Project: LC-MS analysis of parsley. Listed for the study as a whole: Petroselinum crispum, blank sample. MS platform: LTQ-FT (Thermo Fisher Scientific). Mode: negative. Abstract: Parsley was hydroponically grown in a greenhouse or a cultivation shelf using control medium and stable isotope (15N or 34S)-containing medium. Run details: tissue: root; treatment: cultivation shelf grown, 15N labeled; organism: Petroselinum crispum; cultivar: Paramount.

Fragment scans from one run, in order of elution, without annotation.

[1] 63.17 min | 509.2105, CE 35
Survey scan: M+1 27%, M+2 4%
mass = 173.0549, ab = 4 | mass = 199.1573, ab = 3 | mass = 233.0179, ab = 9 | mass = 251.1009, ab = 100 | mass = 291.1788, ab = 6 | mass = 387.2750, ab = 6 | mass = 465.2211, ab = 5 | mass = 475.5244, ab = 4 | mass = 491.2419, ab = 7

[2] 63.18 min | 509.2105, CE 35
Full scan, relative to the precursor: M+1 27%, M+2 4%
mass = 251.1175, ab = 100 | mass = 252.0967, ab = 26 | mass = 276.3004, ab = 9 | mass = 292.2684, ab = 5 | mass = 380.3779, ab = 5 | mass = 396.3895, ab = 4 | mass = 463.7397, ab = 7 | mass = 464.4833, ab = 4 | mass = 465.8971, ab = 8 | mass = 472.2149, ab = 4 | mass = 476.4919, ab = 8 | mass = 488.5663, ab = 3 | mass = 491.2449, ab = 5 | mass = 492.9523, ab = 3

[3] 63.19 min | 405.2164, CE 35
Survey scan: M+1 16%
mass = 121.0165, ab = 39 | mass = 191.1295, ab = 27 | mass = 205.2146, ab = 44 | mass = 207.0708, ab = 48 | mass = 209.0807, ab = 49 | mass = 233.1273, ab = 38 | mass = 257.2413, ab = 81 | mass = 274.2630, ab = 40 | mass = 275.2645, ab = 35 | mass = 325.2511, ab = 25 | mass = 343.4061, ab = 57 | mass = 359.3506, ab = 36 | mass = 361.3392, ab = 100 | mass = 387.3503, ab = 69

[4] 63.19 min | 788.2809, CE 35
mass = 491.1782, ab = 27 | mass = 492.2573, ab = 39 | mass = 493.3104, ab = 57 | mass = 509.2572, ab = 53 | mass = 510.2364, ab = 61 | mass = 511.3178, ab = 100 | mass = 512.1577, ab = 45 | mass = 543.2733, ab = 51 | mass = 622.5088, ab = 24 | mass = 743.4854, ab = 47 | mass = 744.4174, ab = 33 | mass = 753.4359, ab = 28 | mass = 769.3442, ab = 89 | mass = 770.3030, ab = 52

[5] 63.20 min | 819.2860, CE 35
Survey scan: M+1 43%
mass = 410.9999, ab = 13 | mass = 475.3391, ab = 15 | mass = 490.0834, ab = 13 | mass = 491.2230, ab = 15 | mass = 507.3669, ab = 12 | mass = 508.2878, ab = 13 | mass = 509.3230, ab = 51 | mass = 523.0804, ab = 10 | mass = 540.3857, ab = 29 | mass = 541.2045, ab = 100 | mass = 543.2357, ab = 11 | mass = 667.5327, ab = 16 | mass = 775.2773, ab = 10 | mass = 801.3033, ab = 83

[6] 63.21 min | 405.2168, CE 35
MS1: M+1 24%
mass = 120.9660, ab = 53 | mass = 163.0316, ab = 27 | mass = 205.1424, ab = 44 | mass = 207.1562, ab = 40 | mass = 209.0139, ab = 51 | mass = 233.1193, ab = 43 | mass = 251.1331, ab = 30 | mass = 257.1657, ab = 69 | mass = 274.2671, ab = 29 | mass = 325.2644, ab = 30 | mass = 343.3777, ab = 50 | mass = 359.2473, ab = 41 | mass = 361.2360, ab = 100 | mass = 387.3648, ab = 51

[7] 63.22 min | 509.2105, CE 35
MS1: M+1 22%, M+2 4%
mass = 182.1241, ab = 4 | mass = 251.1268, ab = 100 | mass = 252.0182, ab = 61 | mass = 292.1069, ab = 11 | mass = 361.1847, ab = 4 | mass = 421.4764, ab = 4 | mass = 431.0848, ab = 6 | mass = 448.5097, ab = 6 | mass = 463.7581, ab = 12 | mass = 464.4415, ab = 7 | mass = 466.1747, ab = 5 | mass = 474.0526, ab = 8 | mass = 476.2688, ab = 5 | mass = 491.7861, ab = 12

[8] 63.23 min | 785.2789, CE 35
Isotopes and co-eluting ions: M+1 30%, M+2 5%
mass = 257.1826, ab = 30 | mass = 491.2063, ab = 62 | mass = 492.1883, ab = 65 | mass = 493.2014, ab = 26 | mass = 509.1610, ab = 94 | mass = 510.2391, ab = 95 | mass = 511.2982, ab = 57 | mass = 543.1248, ab = 24 | mass = 734.4116, ab = 31 | mass = 742.2861, ab = 71 | mass = 743.4418, ab = 50 | mass = 752.3851, ab = 31 | mass = 768.2972, ab = 100 | mass = 769.3085, ab = 58

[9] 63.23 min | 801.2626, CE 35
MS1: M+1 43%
mass = 327.0442, ab = 11 | mass = 345.0674, ab = 11 | mass = 421.1294, ab = 12 | mass = 447.2684, ab = 16 | mass = 465.2876, ab = 14 | mass = 491.2766, ab = 52 | mass = 508.2145, ab = 14 | mass = 509.2401, ab = 100 | mass = 543.4286, ab = 12 | mass = 671.5163, ab = 12 | mass = 749.3306, ab = 10 | mass = 767.4124, ab = 32 | mass = 782.2808, ab = 13 | mass = 783.2718, ab = 44

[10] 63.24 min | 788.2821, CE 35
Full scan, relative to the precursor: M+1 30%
mass = 421.0887, ab = 64 | mass = 475.3032, ab = 32 | mass = 491.2610, ab = 66 | mass = 492.1870, ab = 68 | mass = 493.1669, ab = 52 | mass = 509.2659, ab = 84 | mass = 510.2175, ab = 67 | mass = 511.2584, ab = 83 | mass = 543.2036, ab = 63 | mass = 744.5659, ab = 42 | mass = 752.5340, ab = 27 | mass = 753.4033, ab = 49 | mass = 769.2512, ab = 100 | mass = 770.3941, ab = 85

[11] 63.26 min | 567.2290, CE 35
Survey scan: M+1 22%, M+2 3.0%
mass = 181.0437, ab = 7 | mass = 213.0644, ab = 4 | mass = 257.1691, ab = 29 | mass = 275.1447, ab = 43 | mass = 291.1201, ab = 13 | mass = 309.2090, ab = 100 | mass = 437.3088, ab = 6 | mass = 523.3074, ab = 3 | mass = 549.2297, ab = 18

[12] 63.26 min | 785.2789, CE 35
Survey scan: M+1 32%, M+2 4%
mass = 257.0141, ab = 29 | mass = 491.3371, ab = 69 | mass = 492.2228, ab = 36 | mass = 509.2755, ab = 100 | mass = 510.2775, ab = 88 | mass = 511.2532, ab = 56 | mass = 543.1203, ab = 57 | mass = 734.4553, ab = 31 | mass = 742.3482, ab = 54 | mass = 743.4763, ab = 26 | mass = 752.4407, ab = 32 | mass = 753.4802, ab = 31 | mass = 768.3348, ab = 79 | mass = 769.4454, ab = 65

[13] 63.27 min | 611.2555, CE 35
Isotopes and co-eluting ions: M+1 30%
mass = 282.9839, ab = 3 | mass = 301.0925, ab = 12 | mass = 319.2182, ab = 6 | mass = 334.9868, ab = 4 | mass = 352.2092, ab = 4 | mass = 353.2310, ab = 100 | mass = 593.2814, ab = 6

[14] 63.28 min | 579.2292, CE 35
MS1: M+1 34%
mass = 254.8580, ab = 13 | mass = 257.0649, ab = 79 | mass = 275.1714, ab = 52 | mass = 291.1123, ab = 17 | mass = 308.1371, ab = 12 | mass = 345.3476, ab = 28 | mass = 389.2784, ab = 15 | mass = 415.4965, ab = 36 | mass = 429.5015, ab = 20 | mass = 501.3824, ab = 22 | mass = 517.4518, ab = 100 | mass = 533.3252, ab = 54 | mass = 535.3920, ab = 38 | mass = 561.3475, ab = 69

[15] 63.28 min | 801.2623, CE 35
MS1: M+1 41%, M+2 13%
mass = 379.1265, ab = 9 | mass = 447.2439, ab = 13 | mass = 457.3198, ab = 13 | mass = 465.2238, ab = 7 | mass = 473.2883, ab = 8 | mass = 475.3793, ab = 8 | mass = 491.2861, ab = 75 | mass = 508.4141, ab = 10 | mass = 509.2322, ab = 100 | mass = 543.0441, ab = 17 | mass = 637.4465, ab = 7 | mass = 739.3198, ab = 7 | mass = 767.2678, ab = 25 | mass = 783.2139, ab = 60

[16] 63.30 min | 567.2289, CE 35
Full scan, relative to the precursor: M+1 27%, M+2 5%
mass = 181.0230, ab = 5 | mass = 257.0575, ab = 36 | mass = 274.1546, ab = 3 | mass = 275.0938, ab = 37 | mass = 291.2068, ab = 11 | mass = 309.0978, ab = 100 | mass = 437.1885, ab = 7 | mass = 489.3357, ab = 5 | mass = 548.7234, ab = 6 | mass = 549.4365, ab = 16

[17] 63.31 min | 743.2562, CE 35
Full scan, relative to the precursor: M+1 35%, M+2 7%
mass = 233.0869, ab = 8 | mass = 243.0720, ab = 7 | mass = 291.2976, ab = 8 | mass = 325.1773, ab = 8 | mass = 329.1816, ab = 15 | mass = 363.1478, ab = 21 | mass = 373.2751, ab = 8 | mass = 389.2270, ab = 10 | mass = 407.1573, ab = 59 | mass = 433.1094, ab = 10 | mass = 450.1349, ab = 11 | mass = 451.1907, ab = 100 | mass = 699.3684, ab = 21 | mass = 725.1920, ab = 72

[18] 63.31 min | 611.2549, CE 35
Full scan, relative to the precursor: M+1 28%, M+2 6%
mass = 301.2099, ab = 7 | mass = 319.1313, ab = 7 | mass = 335.1840, ab = 4 | mass = 353.1027, ab = 100 | mass = 567.3972, ab = 3 | mass = 593.2224, ab = 5

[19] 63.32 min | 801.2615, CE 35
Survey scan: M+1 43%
mass = 413.3870, ab = 6 | mass = 421.1777, ab = 9 | mass = 447.1646, ab = 9 | mass = 457.1409, ab = 11 | mass = 475.3329, ab = 9 | mass = 490.6732, ab = 23 | mass = 491.3139, ab = 29 | mass = 508.4240, ab = 23 | mass = 509.2912, ab = 100 | mass = 543.3150, ab = 15 | mass = 671.4158, ab = 7 | mass = 767.4299, ab = 15 | mass = 782.3038, ab = 15 | mass = 783.3715, ab = 48

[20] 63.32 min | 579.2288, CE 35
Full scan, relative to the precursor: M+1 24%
mass = 180.8984, ab = 9 | mass = 212.9948, ab = 9 | mass = 257.0278, ab = 24 | mass = 275.1086, ab = 31 | mass = 291.0868, ab = 9 | mass = 355.1577, ab = 9 | mass = 441.3786, ab = 8 | mass = 517.3355, ab = 100 | mass = 527.3463, ab = 11 | mass = 533.1183, ab = 14 | mass = 535.3956, ab = 18 | mass = 560.7905, ab = 12 | mass = 561.4468, ab = 45 | mass = 564.4581, ab = 7

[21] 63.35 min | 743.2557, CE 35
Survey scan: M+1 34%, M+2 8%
mass = 233.0746, ab = 8 | mass = 325.2039, ab = 14 | mass = 329.0684, ab = 13 | mass = 363.2003, ab = 20 | mass = 373.3774, ab = 12 | mass = 389.2636, ab = 10 | mass = 407.0558, ab = 71 | mass = 433.1948, ab = 8 | mass = 450.2213, ab = 10 | mass = 451.1885, ab = 100 | mass = 699.2823, ab = 17 | mass = 709.4235, ab = 8 | mass = 724.5275, ab = 10 | mass = 725.2712, ab = 45

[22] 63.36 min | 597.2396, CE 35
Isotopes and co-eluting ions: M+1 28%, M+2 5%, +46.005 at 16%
mass = 180.8426, ab = 6 | mass = 213.2085, ab = 7 | mass = 254.8899, ab = 3 | mass = 257.1368, ab = 37 | mass = 274.1382, ab = 12 | mass = 275.1038, ab = 100 | mass = 307.0913, ab = 3 | mass = 321.2877, ab = 85 | mass = 467.2972, ab = 9 | mass = 518.3056, ab = 4 | mass = 547.2634, ab = 3 | mass = 578.2386, ab = 8 | mass = 579.2025, ab = 40 | mass = 580.8381, ab = 3

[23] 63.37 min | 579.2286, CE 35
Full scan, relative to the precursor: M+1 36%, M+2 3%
mass = 180.9128, ab = 9 | mass = 257.0340, ab = 25 | mass = 275.2390, ab = 38 | mass = 309.1006, ab = 8 | mass = 429.5082, ab = 7 | mass = 465.4767, ab = 7 | mass = 499.3882, ab = 13 | mass = 501.4538, ab = 13 | mass = 516.6739, ab = 10 | mass = 517.3668, ab = 100 | mass = 527.2403, ab = 9 | mass = 535.3128, ab = 22 | mass = 545.4439, ab = 16 | mass = 561.2665, ab = 40

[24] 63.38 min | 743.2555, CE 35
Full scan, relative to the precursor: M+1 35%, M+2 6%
mass = 233.0754, ab = 9 | mass = 325.2162, ab = 10 | mass = 329.2262, ab = 8 | mass = 363.2487, ab = 20 | mass = 373.3467, ab = 8 | mass = 389.1990, ab = 8 | mass = 406.3262, ab = 11 | mass = 407.2234, ab = 51 | mass = 433.1321, ab = 8 | mass = 450.1893, ab = 14 | mass = 451.1933, ab = 100 | mass = 699.3232, ab = 15 | mass = 724.4543, ab = 8 | mass = 725.2547, ab = 44

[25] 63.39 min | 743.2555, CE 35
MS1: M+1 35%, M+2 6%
mass = 291.3038, ab = 12 | mass = 325.2690, ab = 14 | mass = 363.1249, ab = 22 | mass = 364.1501, ab = 21 | mass = 373.2831, ab = 12 | mass = 389.3449, ab = 12 | mass = 407.2346, ab = 72 | mass = 408.2834, ab = 45 | mass = 433.2606, ab = 12 | mass = 451.1740, ab = 100 | mass = 452.1591, ab = 100 | mass = 700.4082, ab = 22 | mass = 725.3125, ab = 25 | mass = 726.3338, ab = 71

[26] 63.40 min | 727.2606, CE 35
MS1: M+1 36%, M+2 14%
mass = 243.1595, ab = 4 | mass = 329.2183, ab = 6 | mass = 363.2128, ab = 7 | mass = 373.1555, ab = 12 | mass = 389.1691, ab = 9 | mass = 406.2183, ab = 21 | mass = 407.2026, ab = 100 | mass = 433.1685, ab = 5 | mass = 450.4552, ab = 7 | mass = 451.2841, ab = 18 | mass = 484.8090, ab = 5 | mass = 682.1652, ab = 7 | mass = 683.3114, ab = 21 | mass = 709.2591, ab = 17

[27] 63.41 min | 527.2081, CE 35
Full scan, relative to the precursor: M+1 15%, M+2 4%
mass = 152.9960, ab = 5 | mass = 168.9835, ab = 5 | mass = 171.0408, ab = 3 | mass = 196.9217, ab = 100 | mass = 215.0698, ab = 38 | mass = 313.3646, ab = 4 | mass = 455.2667, ab = 3 | mass = 480.8987, ab = 9 | mass = 483.3317, ab = 4 | mass = 508.4537, ab = 10 | mass = 509.2729, ab = 81

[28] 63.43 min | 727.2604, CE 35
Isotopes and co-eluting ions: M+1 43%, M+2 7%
mass = 243.1394, ab = 5 | mass = 329.2768, ab = 6 | mass = 355.0688, ab = 7 | mass = 363.2915, ab = 14 | mass = 373.3083, ab = 14 | mass = 389.2261, ab = 14 | mass = 406.2408, ab = 18 | mass = 407.2897, ab = 100 | mass = 450.4120, ab = 7 | mass = 451.2598, ab = 23 | mass = 682.5368, ab = 8 | mass = 683.2867, ab = 21 | mass = 708.6562, ab = 9 | mass = 709.3774, ab = 12

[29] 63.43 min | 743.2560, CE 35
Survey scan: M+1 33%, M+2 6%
mass = 325.2601, ab = 12 | mass = 326.2997, ab = 8 | mass = 329.2587, ab = 10 | mass = 363.1211, ab = 20 | mass = 373.2189, ab = 10 | mass = 390.1191, ab = 9 | mass = 407.2208, ab = 55 | mass = 408.2126, ab = 28 | mass = 434.1809, ab = 10 | mass = 451.1189, ab = 100 | mass = 452.2441, ab = 66 | mass = 700.4536, ab = 22 | mass = 725.6363, ab = 23 | mass = 726.3989, ab = 63

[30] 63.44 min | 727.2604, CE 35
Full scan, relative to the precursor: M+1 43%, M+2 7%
mass = 329.2903, ab = 5 | mass = 355.1501, ab = 7 | mass = 363.1636, ab = 10 | mass = 373.2785, ab = 11 | mass = 389.2216, ab = 16 | mass = 407.2209, ab = 100 | mass = 408.2879, ab = 18 | mass = 433.0560, ab = 7 | mass = 451.2032, ab = 22 | mass = 452.2852, ab = 5 | mass = 683.3169, ab = 17 | mass = 684.3870, ab = 7 | mass = 709.1603, ab = 15 | mass = 710.3137, ab = 5

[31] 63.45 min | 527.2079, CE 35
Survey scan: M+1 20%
mass = 169.0933, ab = 10 | mass = 197.0694, ab = 100 | mass = 215.0918, ab = 28 | mass = 508.2276, ab = 3 | mass = 509.2006, ab = 72

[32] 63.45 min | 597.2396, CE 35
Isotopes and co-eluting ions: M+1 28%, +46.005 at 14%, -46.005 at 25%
mass = 181.1117, ab = 8 | mass = 213.1145, ab = 10 | mass = 255.1353, ab = 4 | mass = 257.1388, ab = 28 | mass = 275.0280, ab = 81 | mass = 283.1382, ab = 6 | mass = 321.2557, ab = 100 | mass = 419.2646, ab = 10 | mass = 451.1511, ab = 5 | mass = 519.3473, ab = 8 | mass = 535.1228, ab = 6 | mass = 553.4299, ab = 12 | mass = 563.3400, ab = 7 | mass = 579.2083, ab = 44

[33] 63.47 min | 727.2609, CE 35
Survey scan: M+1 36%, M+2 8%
mass = 329.2339, ab = 6 | mass = 355.2456, ab = 5 | mass = 363.3239, ab = 10 | mass = 373.2079, ab = 12 | mass = 389.1272, ab = 17 | mass = 406.2094, ab = 18 | mass = 407.2579, ab = 100 | mass = 433.2568, ab = 6 | mass = 450.1232, ab = 4 | mass = 451.2863, ab = 19 | mass = 682.5844, ab = 8 | mass = 683.3181, ab = 20 | mass = 708.3996, ab = 4 | mass = 709.3705, ab = 11

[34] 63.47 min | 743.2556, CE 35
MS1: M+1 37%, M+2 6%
mass = 363.1825, ab = 21 | mass = 364.3162, ab = 14 | mass = 373.2557, ab = 15 | mass = 389.2397, ab = 18 | mass = 406.7173, ab = 22 | mass = 407.3515, ab = 48 | mass = 408.1885, ab = 53 | mass = 451.2654, ab = 100 | mass = 452.2064, ab = 76 | mass = 682.3839, ab = 17 | mass = 692.4343, ab = 14 | mass = 700.4043, ab = 35 | mass = 725.4390, ab = 25 | mass = 726.2772, ab = 95

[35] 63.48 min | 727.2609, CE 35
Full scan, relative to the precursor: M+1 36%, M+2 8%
mass = 233.0617, ab = 4 | mass = 329.1619, ab = 4 | mass = 355.3093, ab = 7 | mass = 363.1951, ab = 11 | mass = 373.2178, ab = 12 | mass = 389.1898, ab = 15 | mass = 407.2074, ab = 100 | mass = 408.2082, ab = 11 | mass = 433.2620, ab = 4 | mass = 451.1829, ab = 27 | mass = 683.3481, ab = 19 | mass = 684.3381, ab = 5 | mass = 709.2576, ab = 14 | mass = 710.2513, ab = 5

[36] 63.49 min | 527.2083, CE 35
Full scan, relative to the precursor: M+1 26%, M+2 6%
mass = 169.0004, ab = 9 | mass = 197.0103, ab = 100 | mass = 215.0542, ab = 22 | mass = 410.9406, ab = 6 | mass = 509.2222, ab = 62

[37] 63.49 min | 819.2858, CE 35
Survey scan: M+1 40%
mass = 327.1437, ab = 5 | mass = 457.2902, ab = 10 | mass = 475.3383, ab = 11 | mass = 491.2012, ab = 22 | mass = 508.0848, ab = 13 | mass = 509.1453, ab = 47 | mass = 523.3394, ab = 10 | mass = 540.1129, ab = 21 | mass = 541.1860, ab = 100 | mass = 543.3147, ab = 9 | mass = 667.3807, ab = 6 | mass = 783.2704, ab = 5 | mass = 800.4200, ab = 15 | mass = 801.3244, ab = 54

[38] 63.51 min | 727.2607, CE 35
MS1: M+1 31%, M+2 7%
mass = 329.1871, ab = 5 | mass = 355.1089, ab = 8 | mass = 363.2866, ab = 11 | mass = 373.2112, ab = 10 | mass = 389.1254, ab = 12 | mass = 407.1334, ab = 100 | mass = 408.2614, ab = 15 | mass = 451.1765, ab = 23 | mass = 452.2603, ab = 4 | mass = 485.2488, ab = 4 | mass = 683.2741, ab = 18 | mass = 684.3896, ab = 7 | mass = 709.2821, ab = 13 | mass = 710.3530, ab = 5

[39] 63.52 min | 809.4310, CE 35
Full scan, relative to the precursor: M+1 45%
mass = 439.5311, ab = 9 | mass = 469.4524, ab = 5 | mass = 471.5447, ab = 26 | mass = 553.5014, ab = 7 | mass = 585.4927, ab = 23 | mass = 603.5114, ab = 13 | mass = 629.4692, ab = 100

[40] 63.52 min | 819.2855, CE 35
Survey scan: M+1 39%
mass = 447.3229, ab = 7 | mass = 475.2516, ab = 11 | mass = 490.9307, ab = 32 | mass = 508.3504, ab = 11 | mass = 509.3213, ab = 48 | mass = 523.2371, ab = 13 | mass = 540.1899, ab = 37 | mass = 541.2555, ab = 100 | mass = 543.2463, ab = 13 | mass = 667.2570, ab = 6 | mass = 783.2983, ab = 8 | mass = 785.2496, ab = 8 | mass = 800.2783, ab = 18 | mass = 801.3277, ab = 71

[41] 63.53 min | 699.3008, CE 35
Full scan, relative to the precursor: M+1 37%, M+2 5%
mass = 325.0612, ab = 29 | mass = 381.4396, ab = 26 | mass = 407.2819, ab = 77 | mass = 440.2184, ab = 31 | mass = 441.3241, ab = 49 | mass = 513.3942, ab = 61 | mass = 521.4516, ab = 43 | mass = 578.5554, ab = 44 | mass = 619.2741, ab = 99 | mass = 652.8484, ab = 81 | mass = 654.0602, ab = 27 | mass = 655.2104, ab = 100 | mass = 672.2106, ab = 28 | mass = 681.3812, ab = 75

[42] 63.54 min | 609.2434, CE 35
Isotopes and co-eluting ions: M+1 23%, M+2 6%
mass = 403.0238, ab = 17 | mass = 423.2484, ab = 18 | mass = 435.1535, ab = 23 | mass = 479.9321, ab = 16 | mass = 513.2072, ab = 33 | mass = 531.4449, ab = 19 | mass = 533.4604, ab = 16 | mass = 535.0462, ab = 19 | mass = 549.2448, ab = 29 | mass = 563.0435, ab = 44 | mass = 565.3896, ab = 100 | mass = 577.3669, ab = 30 | mass = 586.9966, ab = 34 | mass = 591.4698, ab = 45

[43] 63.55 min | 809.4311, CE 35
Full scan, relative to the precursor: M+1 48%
mass = 439.5261, ab = 7 | mass = 469.4496, ab = 5 | mass = 471.5425, ab = 19 | mass = 553.5680, ab = 7 | mass = 585.5931, ab = 18 | mass = 603.5467, ab = 15 | mass = 629.5761, ab = 100 | mass = 747.4944, ab = 3

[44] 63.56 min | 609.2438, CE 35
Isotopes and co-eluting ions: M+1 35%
mass = 355.3284, ab = 46 | mass = 361.3132, ab = 23 | mass = 372.9414, ab = 22 | mass = 403.3375, ab = 100 | mass = 430.2687, ab = 41 | mass = 435.4623, ab = 59 | mass = 512.3179, ab = 72 | mass = 513.2061, ab = 42 | mass = 520.2148, ab = 34 | mass = 540.9766, ab = 39 | mass = 565.2712, ab = 60 | mass = 585.7131, ab = 29 | mass = 587.1496, ab = 90 | mass = 591.2114, ab = 56

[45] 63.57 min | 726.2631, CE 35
mass = 328.0734, ab = 8 | mass = 362.3170, ab = 12 | mass = 372.2921, ab = 13 | mass = 388.0934, ab = 16 | mass = 406.2404, ab = 100 | mass = 409.3181, ab = 10 | mass = 449.2587, ab = 10 | mass = 450.2313, ab = 21 | mass = 484.2767, ab = 8 | mass = 563.3401, ab = 35 | mass = 564.3887, ab = 16 | mass = 681.3219, ab = 29 | mass = 682.3730, ab = 33 | mass = 708.3731, ab = 16

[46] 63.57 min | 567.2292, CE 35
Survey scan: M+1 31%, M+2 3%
mass = 213.1061, ab = 8 | mass = 257.2086, ab = 13 | mass = 258.1252, ab = 10 | mass = 274.0801, ab = 4 | mass = 275.1594, ab = 34 | mass = 276.1166, ab = 13 | mass = 291.2622, ab = 7 | mass = 292.2192, ab = 4 | mass = 309.1286, ab = 100 | mass = 310.1428, ab = 69 | mass = 490.3730, ab = 4 | mass = 516.5832, ab = 4 | mass = 523.4406, ab = 6 | mass = 550.2986, ab = 17

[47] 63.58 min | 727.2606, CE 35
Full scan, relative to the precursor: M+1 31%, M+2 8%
mass = 363.1740, ab = 10 | mass = 364.3066, ab = 10 | mass = 373.2550, ab = 15 | mass = 389.1799, ab = 22 | mass = 390.2892, ab = 14 | mass = 407.1698, ab = 100 | mass = 408.1584, ab = 90 | mass = 409.2089, ab = 26 | mass = 451.2059, ab = 31 | mass = 452.2199, ab = 24 | mass = 684.3536, ab = 36 | mass = 685.3918, ab = 12 | mass = 710.1597, ab = 23 | mass = 711.3401, ab = 22

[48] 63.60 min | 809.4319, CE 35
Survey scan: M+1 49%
mass = 439.4889, ab = 8 | mass = 469.5314, ab = 5 | mass = 471.5134, ab = 15 | mass = 553.5796, ab = 9 | mass = 585.4764, ab = 22 | mass = 603.5045, ab = 15 | mass = 629.4440, ab = 100

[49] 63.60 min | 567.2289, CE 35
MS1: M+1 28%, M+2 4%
mass = 180.9816, ab = 4 | mass = 213.1629, ab = 5 | mass = 257.0825, ab = 13 | mass = 257.9659, ab = 13 | mass = 275.0535, ab = 17 | mass = 276.1422, ab = 8 | mass = 291.0414, ab = 5 | mass = 292.0936, ab = 4 | mass = 309.0561, ab = 100 | mass = 310.1082, ab = 81 | mass = 472.4125, ab = 4 | mass = 522.3820, ab = 4 | mass = 524.1359, ab = 5 | mass = 550.2498, ab = 16

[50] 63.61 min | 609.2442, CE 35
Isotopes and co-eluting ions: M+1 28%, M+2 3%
mass = 223.2045, ab = 19 | mass = 295.2867, ab = 14 | mass = 333.0387, ab = 27 | mass = 359.1708, ab = 14 | mass = 383.3781, ab = 18 | mass = 491.2482, ab = 22 | mass = 513.9579, ab = 31 | mass = 531.4225, ab = 51 | mass = 535.6038, ab = 14 | mass = 549.2482, ab = 13 | mass = 565.2833, ab = 100 | mass = 567.2076, ab = 19 | mass = 591.4590, ab = 47 | mass = 594.1091, ab = 37

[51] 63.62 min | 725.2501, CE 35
mass = 391.1407, ab = 22 | mass = 409.2016, ab = 86 | mass = 435.2557, ab = 18 | mass = 449.2350, ab = 32 | mass = 485.2212, ab = 15 | mass = 527.1315, ab = 46 | mass = 535.3286, ab = 20 | mass = 545.3972, ab = 33 | mass = 563.3946, ab = 100 | mass = 607.1721, ab = 16 | mass = 663.0890, ab = 24 | mass = 678.7668, ab = 20 | mass = 681.2498, ab = 94 | mass = 707.3806, ab = 18

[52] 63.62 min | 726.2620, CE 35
mass = 354.2661, ab = 10 | mass = 362.2139, ab = 14 | mass = 372.2047, ab = 11 | mass = 388.2659, ab = 18 | mass = 406.0809, ab = 100 | mass = 409.1448, ab = 10 | mass = 449.2777, ab = 9 | mass = 450.2448, ab = 32 | mass = 527.3499, ab = 10 | mass = 563.3430, ab = 57 | mass = 564.3893, ab = 15 | mass = 681.2628, ab = 44 | mass = 682.4131, ab = 32 | mass = 708.1743, ab = 14

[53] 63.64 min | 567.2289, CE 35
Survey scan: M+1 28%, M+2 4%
mass = 180.8430, ab = 5 | mass = 257.0775, ab = 15 | mass = 258.1289, ab = 10 | mass = 275.1210, ab = 10 | mass = 276.1873, ab = 9 | mass = 291.0873, ab = 8 | mass = 292.1636, ab = 5 | mass = 309.0806, ab = 100 | mass = 310.1143, ab = 86 | mass = 472.3196, ab = 3 | mass = 522.4673, ab = 5 | mass = 524.4367, ab = 6 | mass = 550.1143, ab = 12

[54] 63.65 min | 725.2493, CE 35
mass = 409.2917, ab = 44 | mass = 449.2523, ab = 25 | mass = 501.2678, ab = 13 | mass = 519.4825, ab = 11 | mass = 527.1802, ab = 46 | mass = 535.3412, ab = 16 | mass = 545.3580, ab = 35 | mass = 563.3306, ab = 100 | mass = 607.3199, ab = 13 | mass = 621.3555, ab = 11 | mass = 663.2608, ab = 21 | mass = 680.6161, ab = 13 | mass = 681.3222, ab = 96 | mass = 707.0609, ab = 16

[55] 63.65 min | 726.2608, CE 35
mass = 372.2296, ab = 14 | mass = 388.2485, ab = 20 | mass = 406.2825, ab = 100 | mass = 409.2168, ab = 27 | mass = 449.6731, ab = 40 | mass = 450.2995, ab = 36 | mass = 527.1860, ab = 17 | mass = 563.3455, ab = 68 | mass = 564.4062, ab = 27 | mass = 608.1995, ab = 18 | mass = 681.1916, ab = 63 | mass = 682.4590, ab = 50 | mass = 693.5640, ab = 23 | mass = 708.2307, ab = 30

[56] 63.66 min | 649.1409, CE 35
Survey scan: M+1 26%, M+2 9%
mass = 347.1562, ab = 3 | mass = 497.2329, ab = 3 | mass = 588.4057, ab = 4 | mass = 603.1078, ab = 3 | mass = 603.7114, ab = 3 | mass = 605.2733, ab = 100 | mass = 617.2659, ab = 3 | mass = 622.3147, ab = 4 | mass = 630.4677, ab = 8 | mass = 631.9930, ab = 3

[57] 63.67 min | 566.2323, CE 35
mass = 256.0137, ab = 14 | mass = 270.8100, ab = 14 | mass = 274.0883, ab = 50 | mass = 274.9863, ab = 13 | mass = 308.1994, ab = 100 | mass = 404.4019, ab = 16 | mass = 436.1984, ab = 21 | mass = 469.7816, ab = 20 | mass = 513.5469, ab = 13 | mass = 515.5455, ab = 25 | mass = 527.5650, ab = 18 | mass = 547.7255, ab = 13 | mass = 548.3438, ab = 52 | mass = 549.2051, ab = 14

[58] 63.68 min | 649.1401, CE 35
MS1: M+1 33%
mass = 511.2918, ab = 5 | mass = 605.3643, ab = 100 | mass = 631.1957, ab = 4

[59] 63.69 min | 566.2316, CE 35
mass = 235.0368, ab = 7 | mass = 256.1515, ab = 9 | mass = 274.2552, ab = 22 | mass = 291.1723, ab = 10 | mass = 308.2370, ab = 100 | mass = 436.0596, ab = 12 | mass = 456.9346, ab = 7 | mass = 469.2683, ab = 19 | mass = 470.5101, ab = 20 | mass = 520.3126, ab = 11 | mass = 521.6956, ab = 9 | mass = 522.4869, ab = 8 | mass = 548.3143, ab = 9 | mass = 549.4645, ab = 8

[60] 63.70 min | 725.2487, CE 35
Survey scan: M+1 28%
mass = 409.1281, ab = 36 | mass = 411.1456, ab = 19 | mass = 449.1714, ab = 13 | mass = 485.4988, ab = 11 | mass = 519.4040, ab = 15 | mass = 527.1722, ab = 25 | mass = 529.2101, ab = 10 | mass = 535.3161, ab = 18 | mass = 545.2821, ab = 36 | mass = 563.3322, ab = 74 | mass = 589.4100, ab = 13 | mass = 663.3244, ab = 12 | mass = 680.4135, ab = 19 | mass = 681.4022, ab = 100
